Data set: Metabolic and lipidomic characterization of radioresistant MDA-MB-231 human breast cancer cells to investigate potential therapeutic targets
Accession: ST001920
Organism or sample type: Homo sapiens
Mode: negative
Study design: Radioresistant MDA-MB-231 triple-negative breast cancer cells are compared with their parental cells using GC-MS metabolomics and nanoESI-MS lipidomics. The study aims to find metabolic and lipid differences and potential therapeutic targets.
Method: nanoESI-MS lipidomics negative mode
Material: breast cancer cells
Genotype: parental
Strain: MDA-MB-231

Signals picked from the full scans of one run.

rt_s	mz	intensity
77	568.1	5.6e3
77	535.7	5.4e3
77	550.2	4.3e3
77	1063.9	3.7e3
77	809.4	3.6e3
77	810.1	3.5e3
77	746.5	3.1e3
77	838.5	2.6e3
77	718.6	4.0e3
77	806.7	3.7e3
77	508.6	3.5e3
77	722.6	2.8e3
77	865.0	2.5e3
77	568.3	5.9e3
77	750.6	2.8e3
77	791.5	2.7e3
77	773.6	2.7e3
77	623.9	2.5e3
77	575.3	2.3e3
77	576.1	4.4e3
77	864.6	4.1e3
77	618.1	3.5e3
77	758.9	3.3e3
77	792.4	2.9e3
77	833.0	2.8e3
77	606.0	2.6e3
77	887.2	2.3e3
77	596.2	6.5e3
77	565.7	5.5e3
77	607.8	5.4e3
77	588.8	4.7e3
77	888.6	4.4e3
77	835.9	4.2e3
77	1063.3	2.9e3
77	600.2	2.9e3
77	635.0	2.4e3
77	766.4	2.4e3
77	600.5	2.4e3
78	790.4	4.5e3
78	834.5	4.1e3
78	811.5	2.6e3
78	837.5	2.5e3
78	863.8	5.3e3
78	718.6	4.4e3
78	575.9	4.1e3
78	837.5	2.8e3
78	1086.6	2.3e3
78	539.0	6.4e3
78	583.9	6.2e3
78	534.4	4.5e3
78	719.6	3.5e3
78	551.1	3.2e3
78	1042.6	2.5e3
78	911.6	2.4e3
78	1041.9	2.3e3
78	764.5	2.3e3
78	578.0	5.5e3
78	613.2	4.6e3
78	556.5	3.5e3
78	507.1	3.2e3
78	777.5	2.7e3
78	552.4	2.6e3
78	832.7	2.6e3
78	811.6	2.5e3
78	812.4	2.4e3
78	744.6	2.3e3
78	590.1	4.6e3
78	748.6	4.4e3
78	592.1	4.2e3
78	761.7	3.7e3
78	1037.4	2.6e3
78	762.4	3.1e3
78	1068.6	2.5e3
78	759.5	4.9e3
78	861.6	4.4e3
78	783.9	4.0e3
78	790.7	3.3e3
78	552.2	3.3e3
78	540.1	3.1e3
78	581.8	2.9e3
78	1062.6	2.7e3
78	587.4	6.2e3
78	558.5	5.7e3
78	632.5	3.2e3
78	642.1	3.1e3
78	1090.4	2.7e3
78	630.2	2.6e3
78	631.3	2.4e3
79	774.5	3.9e3
79	606.0	2.8e3
79	750.6	2.5e3
79	1067.8	2.4e3
79	747.7	5.5e3
79	758.3	5.2e3
79	580.3	4.1e3
79	792.5	2.6e3
79	619.0	2.5e3
79	716.7	2.5e3
79	818.5	4.6e3
79	508.4	3.5e3
79	617.3	3.0e3
79	549.8	2.9e3
79	693.6	2.7e3
79	557.0	5.3e3
79	761.5	5.2e3
79	746.6	3.6e3
79	862.6	3.3e3
79	616.9	3.1e3
79	1087.4	2.8e3
79	883.8	2.6e3
79	555.1	2.4e3
79	578.0	5.5e3
79	718.6	4.3e3
79	509.6	3.5e3
79	833.7	3.5e3
79	784.8	3.4e3
79	1063.8	3.3e3
79	913.6	2.6e3
79	807.8	5.9e3
79	612.1	4.9e3
79	632.2	3.2e3
79	720.6	2.6e3
79	509.3	5.7e3
79	789.9	3.8e3
79	757.8	3.8e3
79	776.7	3.1e3
79	598.1	2.9e3
79	592.8	2.8e3
79	804.4	2.7e3
79	615.1	2.7e3
79	641.0	2.3e3
79	553.2	2.3e3
79	558.7	6.3e3
79	582.7	4.8e3
79	550.9	3.7e3
79	819.5	3.3e3
79	1064.7	2.8e3
79	1064.3	2.7e3
79	811.3	2.5e3
79	821.6	2.5e3
80	748.5	4.4e3
80	790.4	4.3e3
80	1040.7	3.3e3
80	606.3	3.2e3
80	630.9	3.1e3
80	1064.9	2.3e3
80	762.4	3.1e3
80	1014.6	2.6e3
80	555.2	2.5e3
80	621.3	2.3e3
80	611.6	4.8e3
80	569.2	2.8e3
80	613.4	2.7e3
80	761.7	5.1e3
80	615.8	5.0e3
80	836.5	4.9e3
80	591.0	3.4e3
80	580.4	3.1e3
80	632.9	2.7e3
80	716.6	2.7e3
80	884.9	2.5e3
80	773.6	2.3e3
80	611.2	6.2e3
80	596.9	3.2e3
80	610.5	6.5e3
80	559.8	3.6e3
80	637.0	2.5e3
80	532.8	2.4e3
80	909.6	2.3e3
80	567.5	3.4e3
80	791.5	3.1e3
80	816.5	2.5e3
81	568.4	4.6e3
81	557.1	4.3e3
81	589.0	3.8e3
81	774.5	3.6e3
81	808.2	5.5e3
81	614.2	5.0e3
81	508.4	3.5e3
81	719.7	3.4e3
81	633.1	3.4e3
81	549.1	3.2e3
81	640.1	2.9e3
81	1087.6	2.6e3
81	1088.2	2.4e3
81	556.7	4.1e3
81	533.9	3.4e3
81	745.6	2.4e3
81	1039.8	2.3e3
81	835.6	6.0e3
81	537.9	5.3e3
81	758.3	5.2e3
81	565.8	3.8e3
81	551.2	3.5e3
81	775.7	3.4e3
81	1066.8	3.2e3
81	806.0	2.9e3
81	1041.5	2.5e3
81	766.7	2.4e3
81	640.1	2.3e3
